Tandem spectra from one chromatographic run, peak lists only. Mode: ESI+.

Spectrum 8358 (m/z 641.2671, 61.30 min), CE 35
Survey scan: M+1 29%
strong (>30%): 475.357 493.170 622.753 623.389
medium (5-30%): 217.066 219.042 235.133 253.155 273.196 289.137 317.215 349.264 405.237 511.315 605.366
weak (<5%): 218.081 241.246 271.217 275.165 348.232 383.229 387.319 404.242 429.270 447.367 577.273 579.379 595.261

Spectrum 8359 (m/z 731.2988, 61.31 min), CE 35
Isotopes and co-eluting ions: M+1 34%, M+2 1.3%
strong (>30%): 713.234
medium (5-30%): 239.135 275.083 403.313 421.233 439.049 583.350 601.283 647.231 677.272 695.234 714.211
weak (<5%): 257.030 273.206 584.246 648.343

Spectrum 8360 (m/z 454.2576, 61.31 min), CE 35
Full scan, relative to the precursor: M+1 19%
strong (>30%): 436.353
medium (5-30%): 404.259
weak (<5%): 231.212 303.692 306.267 435.032 437.105

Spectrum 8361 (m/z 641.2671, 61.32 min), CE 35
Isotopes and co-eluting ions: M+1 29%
strong (>30%): 475.313 493.267 623.298 624.326
medium (5-30%): 216.999 219.033 235.105 253.125 273.097 317.223 349.126 405.259 476.351 494.368
weak (<5%): 201.076 241.207 275.330 289.076 318.284 319.227 345.144 383.195 406.306 447.299 480.328 511.135 512.305 577.343 579.436 605.414

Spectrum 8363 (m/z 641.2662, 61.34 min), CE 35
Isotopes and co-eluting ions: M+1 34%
strong (>30%): 475.300 493.309 623.205
medium (5-30%): 217.023 219.158 235.047 253.045 317.290 349.251 405.283 474.545 492.570
weak (<5%): 241.179 273.120 275.199 289.227 319.241 404.268 447.395 511.217 579.387 605.304

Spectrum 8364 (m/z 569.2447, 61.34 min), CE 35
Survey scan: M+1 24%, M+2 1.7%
strong (>30%): 421.285 438.683 439.363 493.350 551.293
medium (5-30%): 259.138 275.176 293.296 299.288 317.244 389.313 403.374 420.417 475.296 550.501
weak (<5%): 181.040 235.156 241.171 269.059 271.178 273.225 277.151 291.242 311.233 335.306 345.280 375.186 405.414 492.263 507.182 533.244 559.372

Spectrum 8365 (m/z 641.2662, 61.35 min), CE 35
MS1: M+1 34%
strong (>30%): 475.296 493.305 623.292 624.327
medium (5-30%): 217.026 219.096 235.054 253.037 317.298 349.166 405.353 476.360 494.247
weak (<5%): 201.018 273.234 275.260 289.197 406.284 447.321 511.135 577.349 579.378 605.320

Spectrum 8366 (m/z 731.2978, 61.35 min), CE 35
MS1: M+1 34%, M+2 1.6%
strong (>30%): 713.277
medium (5-30%): 239.102 257.053 275.069 403.315 421.231 439.098 583.465 601.403 647.225 677.268 695.232 714.344
weak (<5%): 226.968 273.166 582.787 648.351 696.296

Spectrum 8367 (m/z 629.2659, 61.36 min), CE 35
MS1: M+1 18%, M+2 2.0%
strong (>30%): 481.267 499.286
medium (5-30%): 463.291 553.450 611.346

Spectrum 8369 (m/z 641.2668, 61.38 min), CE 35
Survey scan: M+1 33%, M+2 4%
strong (>30%): 475.299 493.282 623.321
medium (5-30%): 219.144 235.075 253.128 317.232 349.158 405.219 476.361 494.319 511.114 579.437 624.414
weak (<5%): 200.995 217.096 273.224 275.317 289.177 319.273 406.315 447.373 577.429 605.426

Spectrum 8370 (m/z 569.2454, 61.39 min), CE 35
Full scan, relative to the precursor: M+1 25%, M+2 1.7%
strong (>30%): 421.282 439.208 551.277
medium (5-30%): 273.206 277.161 317.280 389.269 403.301 405.219 420.418 438.054 475.384 493.272 550.450
weak (<5%): 181.081 217.027 235.155 241.280 259.307 271.153 275.183 291.281 293.197 299.351 335.196 345.261 533.431 559.451

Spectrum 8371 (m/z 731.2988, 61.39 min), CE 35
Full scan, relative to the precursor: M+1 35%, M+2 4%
strong (>30%): 713.209
medium (5-30%): 239.034 257.046 275.073 403.299 421.202 439.068 647.284 677.289 695.205 714.303
weak (<5%): 273.136 583.423 600.829 601.470 648.216

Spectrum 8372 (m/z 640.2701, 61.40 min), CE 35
strong (>30%): 474.308 622.271
medium (5-30%): 218.096 252.046 348.208 404.471 405.374 475.377 492.259 493.376
weak (<5%): 216.140 216.935 219.197 234.095 235.079 253.002 273.066 275.261 288.183 299.262 317.379 446.411 578.429 604.420

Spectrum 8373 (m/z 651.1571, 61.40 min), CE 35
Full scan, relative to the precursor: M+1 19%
strong (>30%): 271.110 519.124
weak (<5%): 403.130 433.172 475.284 501.166 565.174 633.269

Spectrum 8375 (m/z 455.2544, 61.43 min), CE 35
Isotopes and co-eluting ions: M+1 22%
strong (>30%): 437.286
medium (5-30%): 405.240
weak (<5%): 275.197

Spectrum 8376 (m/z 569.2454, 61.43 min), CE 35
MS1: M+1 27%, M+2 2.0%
strong (>30%): 421.247 551.339
medium (5-30%): 317.214 403.169 405.245 420.187 438.422 439.215 493.306 550.577
weak (<5%): 181.012 273.213 275.256 277.229 293.164 311.156 335.220 389.334 475.407 533.277

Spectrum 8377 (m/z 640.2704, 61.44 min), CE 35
strong (>30%): 474.264 492.314 622.215
medium (5-30%): 218.092 252.169 348.237 405.365 475.395 493.386
weak (<5%): 217.028 219.116 233.919 235.112 241.193 273.190 275.185 316.334 317.292 404.324 446.282 510.134 578.422 604.471

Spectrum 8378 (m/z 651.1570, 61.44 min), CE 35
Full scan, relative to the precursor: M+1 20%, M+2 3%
strong (>30%): 271.080 519.234
medium (5-30%): 565.171
weak (<5%): 403.158 433.095 475.359 501.161 633.382

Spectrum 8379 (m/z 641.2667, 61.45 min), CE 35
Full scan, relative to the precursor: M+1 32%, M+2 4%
strong (>30%): 477.377 481.390 495.422 513.196 625.411
medium (5-30%): 219.121 333.249 407.246 463.359 475.435 476.345 493.276 494.556 567.413 581.382 624.306
weak (<5%): 217.024 220.102 235.078 237.111 253.092 254.230 255.131 273.144 290.968 317.236 319.286 349.275 353.314 405.662 577.982 579.394 607.490 611.312

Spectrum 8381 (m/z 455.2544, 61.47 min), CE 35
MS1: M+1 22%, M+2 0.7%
strong (>30%): 437.300
medium (5-30%): 405.277 436.689
weak (<5%): 275.276

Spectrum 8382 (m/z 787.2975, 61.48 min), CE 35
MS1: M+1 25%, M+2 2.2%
strong (>30%): 277.175 381.183 493.222 511.247 657.407 769.277
medium (5-30%): 305.167 362.036 363.234 380.071 492.261 510.078 639.426 656.460 711.350 743.376 768.305
weak (<5%): 235.155 259.138 345.131 347.319 423.438 428.984 435.277 446.788 553.426 563.298 580.717 581.423 658.599 735.439

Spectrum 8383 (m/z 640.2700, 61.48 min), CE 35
strong (>30%): 474.263 492.318 622.294
medium (5-30%): 218.044 219.143 252.053 273.136 348.135 404.125 405.228 475.379 493.295 621.167
weak (<5%): 217.034 233.997 235.169 241.210 253.062 275.268 288.201 316.301 317.261 382.140 510.133 578.426 604.367 630.838

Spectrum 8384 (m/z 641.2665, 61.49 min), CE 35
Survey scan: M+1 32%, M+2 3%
strong (>30%): 463.310 476.295 477.295 481.409 494.311 495.332 513.300 624.314 625.341
medium (5-30%): 219.041 220.159 235.110 237.095 253.036 255.115 318.333 319.274 333.318 349.095 405.381 406.337 407.303 475.446 480.465 493.578 512.218 567.450 611.371
weak (<5%): 217.024 218.047 254.253 275.251 303.221 317.323 581.504 607.426

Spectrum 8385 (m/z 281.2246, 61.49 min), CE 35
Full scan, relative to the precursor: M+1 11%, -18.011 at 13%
strong (>30%): 197.108
medium (5-30%): 94.912 109.012 123.028 179.093 263.225
weak (<5%): 82.931 97.007 100.944

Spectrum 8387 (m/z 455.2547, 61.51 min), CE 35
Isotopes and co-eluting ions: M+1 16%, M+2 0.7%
strong (>30%): 437.261
medium (5-30%): 405.292

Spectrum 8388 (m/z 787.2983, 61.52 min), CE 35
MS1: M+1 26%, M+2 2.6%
strong (>30%): 277.271 380.075 381.126 493.259 511.153 657.313 769.287
medium (5-30%): 363.225 492.316 510.198 581.269 639.498 656.325 768.383
weak (<5%): 235.154 259.128 305.148 329.144 333.141 345.070 422.946 447.324 529.282 563.414 638.783 710.570 742.233 743.192

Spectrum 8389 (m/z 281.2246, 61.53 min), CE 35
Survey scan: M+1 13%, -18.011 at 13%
strong (>30%): 84.900 197.086
medium (5-30%): 94.929 108.934 123.029 179.155 263.263
weak (<5%): 82.953 97.043 100.988

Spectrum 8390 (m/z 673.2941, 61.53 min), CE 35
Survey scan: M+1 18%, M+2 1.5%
strong (>30%): 217.068 235.084 273.181 403.280 421.297 654.599 655.374
medium (5-30%): 241.080 275.170 317.388 335.276 381.249 439.204 491.383 511.361 611.348 627.347 637.369
weak (<5%): 231.004 245.063 257.111 299.243 301.376 357.333 360.807 380.287 404.250 524.747 525.451 542.402 543.030 543.659 551.267 579.742 597.339 641.396

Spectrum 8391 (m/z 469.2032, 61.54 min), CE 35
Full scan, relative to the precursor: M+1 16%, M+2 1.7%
strong (>30%): 261.137 451.303
medium (5-30%): 425.175 450.487
weak (<5%): 233.194 243.300 295.116 301.243 319.315 337.319 367.284 433.490

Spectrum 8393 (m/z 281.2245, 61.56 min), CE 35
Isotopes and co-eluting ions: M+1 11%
strong (>30%): 197.136
medium (5-30%): 94.996 109.003 123.023 179.170 263.188
weak (<5%): 82.939 96.993 100.967

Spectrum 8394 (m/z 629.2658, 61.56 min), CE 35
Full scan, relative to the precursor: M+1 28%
strong (>30%): 464.345 481.307 482.282 499.208 500.198
medium (5-30%): 463.229 553.322 554.378
weak (<5%): 395.128 611.349 612.359

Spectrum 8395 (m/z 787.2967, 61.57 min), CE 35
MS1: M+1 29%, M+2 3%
strong (>30%): 277.217 381.270 493.280 510.210 511.226 657.351 769.360
medium (5-30%): 345.132 363.096 380.323 492.262 639.452 656.550 768.426
weak (<5%): 347.269 423.312 429.198 447.207 509.037 553.334 581.325 711.366 742.679 743.392

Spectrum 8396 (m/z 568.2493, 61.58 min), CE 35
strong (>30%): 419.268 420.289 421.372 549.334 550.381
medium (5-30%): 369.248 387.285 437.335 438.253 491.295 492.313
weak (<5%): 257.048 289.133 291.259 317.232 402.326 403.388 405.418 439.105 474.182 493.303 522.262 531.359 532.313

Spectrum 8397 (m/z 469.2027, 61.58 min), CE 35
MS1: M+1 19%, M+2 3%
strong (>30%): 261.289 451.393
medium (5-30%): 425.230
weak (<5%): 233.239 263.237 291.244 301.123 409.431 433.248 450.295

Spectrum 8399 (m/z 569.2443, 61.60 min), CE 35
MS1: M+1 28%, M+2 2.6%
strong (>30%): 421.246 551.289
medium (5-30%): 403.320 422.277 439.110 493.250
weak (<5%): 180.977 275.168 277.137 317.250 405.324 475.298 552.319

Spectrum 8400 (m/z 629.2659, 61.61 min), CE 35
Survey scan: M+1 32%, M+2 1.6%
strong (>30%): 481.291 482.272 499.222 500.229
medium (5-30%): 463.233 464.281 553.374 554.352
weak (<5%): 319.278 395.243 611.350 612.243

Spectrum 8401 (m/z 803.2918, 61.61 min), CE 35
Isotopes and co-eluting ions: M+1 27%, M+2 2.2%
strong (>30%): 654.566 655.360 673.290
medium (5-30%): 579.366 597.244 672.388 727.295 785.381
weak (<5%): 578.538 653.774 671.352 726.317 784.310

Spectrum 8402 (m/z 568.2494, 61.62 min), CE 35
strong (>30%): 419.243 420.259 421.256 549.317 550.274
medium (5-30%): 257.137 275.234 369.285 387.153 402.394 405.260 437.210 438.164 439.163 491.264 492.338
weak (<5%): 180.092 276.148 289.272 335.337 341.187 370.271 388.226 403.310 474.177 493.268 522.415 532.471 559.263

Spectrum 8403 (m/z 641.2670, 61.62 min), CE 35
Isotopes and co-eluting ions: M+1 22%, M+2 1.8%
strong (>30%): 463.357 481.392 495.411 513.169 567.427
medium (5-30%): 333.223 477.364 494.732 566.777 611.245 624.289 625.424
weak (<5%): 475.383 476.490 480.275 568.305 579.264

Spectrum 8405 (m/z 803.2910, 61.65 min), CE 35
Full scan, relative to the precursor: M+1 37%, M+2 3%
strong (>30%): 655.377 673.302
medium (5-30%): 579.295 597.264 654.517 672.451 727.375 785.478
weak (<5%): 578.471 726.310 784.533

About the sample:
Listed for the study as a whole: Petroselinum crispum, blank sample
Mass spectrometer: LTQ-FT (Thermo Fisher Scientific)
Run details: organism: Petroselinum crispum; treatment: cultivation shelf grown, 15N labeled; tissue: root; cultivar: Paramount
Dataset: LC-MS analysis of parsley
Accession: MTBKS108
